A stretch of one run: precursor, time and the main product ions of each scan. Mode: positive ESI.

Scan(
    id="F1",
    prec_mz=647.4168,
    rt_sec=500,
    peaks={
    123.0420: 5,
    140.0717: 4,
    163.0766: 4,
    193.1212: 4,
    349.1642: 7,
    529.3549: 7,
    644.3838: 15,
    644.4380: 9,
    645.4021: 69,
    647.4188: 100
}
)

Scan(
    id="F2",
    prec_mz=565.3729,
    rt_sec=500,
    peaks={
    109.1023: 7,
    141.0922: 7,
    151.1118: 7,
    209.1163: 7,
    299.3045: 7,
    310.3127: 10,
    562.3495: 26,
    562.3792: 23,
    563.3607: 100,
    565.3723: 91
}
)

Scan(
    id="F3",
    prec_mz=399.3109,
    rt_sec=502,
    peaks={
    85.1020: 3,
    109.1018: 5,
    311.2969: 47,
    312.2990: 12,
    379.3198: 4,
    397.2367: 4,
    399.3115: 100
}
)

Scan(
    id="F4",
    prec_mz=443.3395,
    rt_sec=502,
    peaks={
    109.1023: 8,
    157.0997: 6,
    165.0931: 10,
    173.0971: 9,
    191.1121: 8,
    319.2236: 9,
    427.3658: 7,
    441.2878: 7,
    441.3359: 8,
    443.3375: 100
}
)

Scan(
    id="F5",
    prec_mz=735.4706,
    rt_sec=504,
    peaks={
    193.1225: 8,
    227.1311: 7,
    295.1575: 6,
    449.2903: 6,
    547.3671: 16,
    718.4553: 7,
    732.4412: 26,
    732.4749: 36,
    733.4797: 96,
    735.4786: 100
}
)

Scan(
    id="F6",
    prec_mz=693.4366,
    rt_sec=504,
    peaks={
    125.0983: 12,
    227.1265: 29,
    245.1371: 9,
    379.2090: 9,
    507.3668: 12,
    520.5123: 12,
    535.3222: 12,
    690.4318: 37,
    691.4562: 100,
    693.4304: 60
}
)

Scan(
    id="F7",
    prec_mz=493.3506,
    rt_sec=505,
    peaks={
    99.0451: 5,
    155.0106: 6,
    163.1478: 5,
    185.1360: 4,
    207.1395: 4,
    249.1494: 8,
    295.1530: 4,
    490.3215: 11,
    491.3386: 79,
    493.3519: 100
}
)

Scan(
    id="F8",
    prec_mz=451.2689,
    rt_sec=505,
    peaks={
    95.0853: 6,
    145.1012: 7,
    159.1174: 5,
    171.1144: 6,
    205.1609: 5,
    323.2565: 9,
    395.2097: 10,
    448.3124: 5,
    449.3284: 46,
    451.2678: 100
}
)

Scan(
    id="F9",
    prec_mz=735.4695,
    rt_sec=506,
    peaks={
    161.0978: 5,
    171.1028: 6,
    184.0753: 8,
    437.2201: 6,
    547.3602: 7,
    717.4536: 5,
    731.4821: 6,
    732.4722: 23,
    733.4728: 68,
    735.4748: 100
}
)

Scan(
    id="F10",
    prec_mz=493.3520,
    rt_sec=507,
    peaks={
    149.1377: 6,
    159.1147: 6,
    163.1145: 4,
    193.1225: 5,
    211.0951: 10,
    333.2100: 5,
    449.3271: 5,
    490.3234: 11,
    491.3396: 79,
    493.3504: 100
}
)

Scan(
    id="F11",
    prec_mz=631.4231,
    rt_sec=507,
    peaks={
    121.1015: 6,
    149.0998: 5,
    193.0841: 5,
    317.1745: 12,
    333.1687: 16,
    335.1812: 12,
    335.2178: 5,
    628.3956: 6,
    629.4033: 65,
    631.4178: 100
}
)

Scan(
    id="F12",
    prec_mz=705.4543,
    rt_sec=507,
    peaks={
    125.0975: 7,
    184.0752: 49,
    227.1258: 9,
    519.3321: 8,
    534.5267: 13,
    547.3569: 7,
    702.4347: 30,
    702.4792: 22,
    703.4429: 89,
    705.4591: 100
}
)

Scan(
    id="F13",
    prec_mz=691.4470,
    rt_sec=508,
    peaks={
    171.1019: 9,
    209.1200: 7,
    211.0975: 7,
    419.2403: 8,
    520.5106: 9,
    531.3718: 8,
    675.4413: 7,
    688.4413: 36,
    689.4320: 100,
    691.4493: 74
}
)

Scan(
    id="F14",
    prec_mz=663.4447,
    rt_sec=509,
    peaks={
    191.1043: 8,
    193.1241: 10,
    227.1291: 11,
    347.1873: 8,
    347.2242: 8,
    545.3431: 12,
    547.3588: 8,
    660.4160: 34,
    661.4360: 96,
    663.4426: 100
}
)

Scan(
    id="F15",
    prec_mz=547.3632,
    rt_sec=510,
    peaks={
    401.2309: 4,
    545.3492: 25,
    545.4044: 53,
    547.3629: 100
}
)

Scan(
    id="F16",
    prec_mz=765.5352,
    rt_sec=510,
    peaks={
    151.1137: 5,
    155.1147: 3,
    199.1454: 3,
    227.1315: 5,
    293.2121: 3,
    464.2813: 6,
    761.4897: 3,
    762.5097: 16,
    763.4606: 26,
    765.5343: 100
}
)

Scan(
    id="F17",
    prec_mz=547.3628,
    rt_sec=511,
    peaks={
    545.3493: 32,
    545.4048: 100,
    547.3622: 98
}
)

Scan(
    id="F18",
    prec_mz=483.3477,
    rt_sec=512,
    peaks={
    95.0844: 6,
    99.0433: 5,
    121.1030: 7,
    125.1000: 5,
    165.1277: 5,
    171.1010: 6,
    480.3104: 5,
    480.3375: 6,
    481.3513: 10,
    483.3468: 100
}
)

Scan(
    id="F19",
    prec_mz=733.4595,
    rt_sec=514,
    peaks={
    279.1588: 7,
    319.2273: 10,
    433.2226: 10,
    437.2174: 10,
    545.3467: 8,
    546.3532: 7,
    730.4275: 18,
    730.4643: 17,
    731.4533: 72,
    733.4675: 100
}
)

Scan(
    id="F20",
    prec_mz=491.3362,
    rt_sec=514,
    peaks={
    109.1026: 6,
    133.1023: 5,
    135.1172: 5,
    145.1029: 4,
    209.0812: 5,
    317.1736: 5,
    449.3022: 8,
    449.3455: 5,
    489.3238: 28,
    491.3355: 100
}
)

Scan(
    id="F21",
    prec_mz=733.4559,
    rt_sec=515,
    peaks={
    165.0936: 4,
    184.0743: 4,
    227.1267: 5,
    319.1859: 4,
    437.2173: 4,
    545.3511: 8,
    729.4677: 4,
    730.4460: 18,
    731.4689: 49,
    733.4546: 100
}
)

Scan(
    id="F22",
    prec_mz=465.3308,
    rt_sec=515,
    peaks={
    81.0666: 6,
    97.1053: 6,
    107.0892: 5,
    121.1009: 6,
    161.1328: 8,
    169.1071: 7,
    462.3289: 11,
    463.2608: 6,
    463.3383: 32,
    465.3311: 100
}
)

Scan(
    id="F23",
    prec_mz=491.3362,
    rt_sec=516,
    peaks={
    125.0594: 3,
    137.1290: 3,
    161.1341: 4,
    181.0838: 4,
    247.1288: 3,
    317.1730: 7,
    317.2089: 5,
    488.3128: 6,
    489.3235: 27,
    491.3361: 100
}
)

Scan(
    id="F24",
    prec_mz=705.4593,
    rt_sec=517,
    peaks={
    153.0906: 8,
    184.0747: 48,
    227.1286: 8,
    319.2282: 8,
    534.5328: 16,
    581.3367: 16,
    702.4344: 21,
    702.4700: 25,
    703.4384: 79,
    705.4600: 100
}
)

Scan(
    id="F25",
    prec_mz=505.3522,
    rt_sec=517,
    peaks={
    109.1024: 6,
    191.1077: 7,
    251.2348: 8,
    307.1942: 7,
    347.2186: 6,
    427.3456: 13,
    502.3788: 62,
    503.3363: 52,
    503.3809: 32,
    505.3521: 100
}
)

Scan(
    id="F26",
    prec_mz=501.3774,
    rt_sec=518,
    peaks={
    95.0874: 1,
    121.0997: 2,
    197.0804: 2,
    227.1364: 2,
    347.2570: 1,
    483.3467: 4,
    498.2805: 2,
    499.3046: 4,
    499.3381: 7,
    501.3799: 100
}
)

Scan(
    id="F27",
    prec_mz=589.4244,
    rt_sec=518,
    peaks={
    261.1492: 4,
    317.1740: 38,
    318.1755: 11,
    333.2012: 5,
    411.3645: 5,
    558.0179: 5,
    586.3652: 4,
    587.3923: 40,
    587.5516: 41,
    589.4282: 100
}
)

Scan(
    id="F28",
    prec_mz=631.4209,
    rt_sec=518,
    peaks={
    139.0755: 7,
    249.1507: 5,
    317.1779: 6,
    319.1866: 5,
    333.1688: 32,
    335.1811: 7,
    441.3370: 5,
    628.4080: 9,
    629.4042: 62,
    631.4205: 100
}
)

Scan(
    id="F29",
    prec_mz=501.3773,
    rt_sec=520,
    peaks={
    95.0855: 2,
    109.0648: 2,
    125.0971: 2,
    133.0992: 2,
    207.1055: 2,
    227.1295: 2,
    483.3517: 3,
    499.2527: 2,
    499.3378: 7,
    501.3760: 100
}
)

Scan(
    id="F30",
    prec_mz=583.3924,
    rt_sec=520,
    peaks={
    81.0704: 4,
    109.1025: 4,
    119.0847: 5,
    135.1177: 5,
    167.1114: 4,
    317.1713: 10,
    580.3867: 9,
    580.4230: 11,
    581.3880: 24,
    583.3951: 100
}
)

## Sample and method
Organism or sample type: Homo sapiens
Acquired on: maXis
Preparation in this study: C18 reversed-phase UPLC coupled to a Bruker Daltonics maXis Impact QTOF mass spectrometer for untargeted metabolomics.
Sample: method: C18 RP-UPLC, Bruker maXis Impact
Dataset: ONR Fecal match - ONR Plasma match
